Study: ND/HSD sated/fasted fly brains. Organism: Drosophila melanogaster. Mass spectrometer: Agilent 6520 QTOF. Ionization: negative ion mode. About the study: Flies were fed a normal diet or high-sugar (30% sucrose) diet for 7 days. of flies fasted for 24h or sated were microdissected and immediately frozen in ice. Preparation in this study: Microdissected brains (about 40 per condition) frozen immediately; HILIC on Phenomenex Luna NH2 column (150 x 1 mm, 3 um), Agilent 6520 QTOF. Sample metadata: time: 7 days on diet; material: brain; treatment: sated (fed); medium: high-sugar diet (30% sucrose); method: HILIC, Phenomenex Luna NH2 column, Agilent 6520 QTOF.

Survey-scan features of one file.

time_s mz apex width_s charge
140 166.044 9.1e2 22 -
141 149.004 8.5e2 6 -
142 375.203 1.1e3 6 -
142 706.992 1.1e3 23 -
142 378.213 1.0e3 10 -
143 1034.987 9.2e2 11 -
144 350.239 2.2e3 20 1
144 374.283 1.3e3 18 -
144 326.232 1.2e3 18 -
144 324.224 1.1e3 17 -
144 334.234 1.0e3 8 -
145 123.012 1.6e3 24 -
145 380.223 1.4e3 11 -
145 156.947 1.1e3 21 -
145 121.029 1.1e3 26 -
145 333.233 1.0e3 7 -
145 168.963 1.0e3 28 -
146 364.221 2.0e3 16 -
146 328.248 1.8e3 18 -
146 380.219 1.3e3 34 -
146 232.922 1.2e3 32 -
147 178.087 2.5e3 14 -
147 186.973 1.9e3 13 -
147 349.234 1.1e3 11 -
147 349.068 9.2e2 36 -
147 258.921 8.3e2 17 -
148 174.955 1.3e3 28 -
148 395.211 1.3e3 11 -
148 366.228 1.1e3 12 -
148 149.007 8.9e2 8 -
149 1010.028 8.2e2 18 -
149 181.134 7.7e2 8 -
149 200.133 7.6e2 8 -
150 255.234 2.9e3 26 -
150 115.076 1.7e3 27 -
150 409.310 1.7e3 6 -
150 159.083 1.4e3 13 -
150 605.996 8.1e2 41 -
150 336.895 7.9e2 10 -
151 171.138 2.0e3 30 -
151 129.091 1.1e3 21 -
152 179.073 1.4e3 9 -
152 727.547 1.1e3 7 -
152 212.133 1.1e3 11 -
152 317.219 8.0e2 13 -
153 212.074 1.8e3 15 -
153 1031.982 1.0e3 20 -
153 994.035 9.9e2 22 -
153 112.985 9.2e2 15 -
153 963.001 9.0e2 17 -
153 496.343 8.5e2 6 -
153 167.143 8.3e2 10 -
154 1016.988 1.7e3 18 -
154 727.992 1.5e3 18 -
154 1034.992 1.0e3 18 -
154 940.003 1.0e3 14 -
154 1008.033 8.7e2 14 -
154 867.003 8.1e2 17 -
155 236.176 8.4e2 6 -
156 794.548 2.5e3 11 1
156 804.573 1.6e3 6 1
156 92.027 1.1e3 12 -
156 700.496 1.1e3 7 -
156 183.150 1.0e3 8 -
156 758.559 1.0e3 6 -
156 802.562 7.9e2 11 -
156 723.493 7.8e2 13 1
157 303.203 2.9e3 10 -
157 691.975 2.9e3 11 -
157 136.016 2.5e3 11 1
157 847.604 2.3e3 5 -
157 764.529 1.8e3 8 -
157 794.006 1.8e3 4 -
157 1031.974 1.8e3 11 -
157 838.560 1.6e3 5 1
157 1010.018 1.5e3 6 -
157 855.978 1.3e3 16 -
157 812.544 1.2e3 9 1
157 698.484 1.1e3 17 -
157 830.595 1.0e3 7 1
157 695.459 9.8e2 8 -
157 828.572 9.2e2 6 1
157 998.015 8.6e2 21 -
158 788.542 3.4e3 7 1
158 278.174 3.2e3 6 -
158 730.554 1.3e3 5 -
158 766.523 1.2e3 10 1
158 768.544 1.0e3 5 1
158 762.531 9.0e2 6 1
158 852.544 8.7e2 8 1
158 854.558 7.7e2 10 1
160 435.249 1.4e3 7 -
161 433.237 1.3e3 6 -
161 407.219 1.1e3 5 -
163 351.067 2.4e3 4 -
163 248.972 2.4e3 11 -
163 336.897 8.8e2 9 -
164 346.180 1.4e3 4 -
165 192.068 7.9e2 11 -
166 784.495 1.1e3 4 1
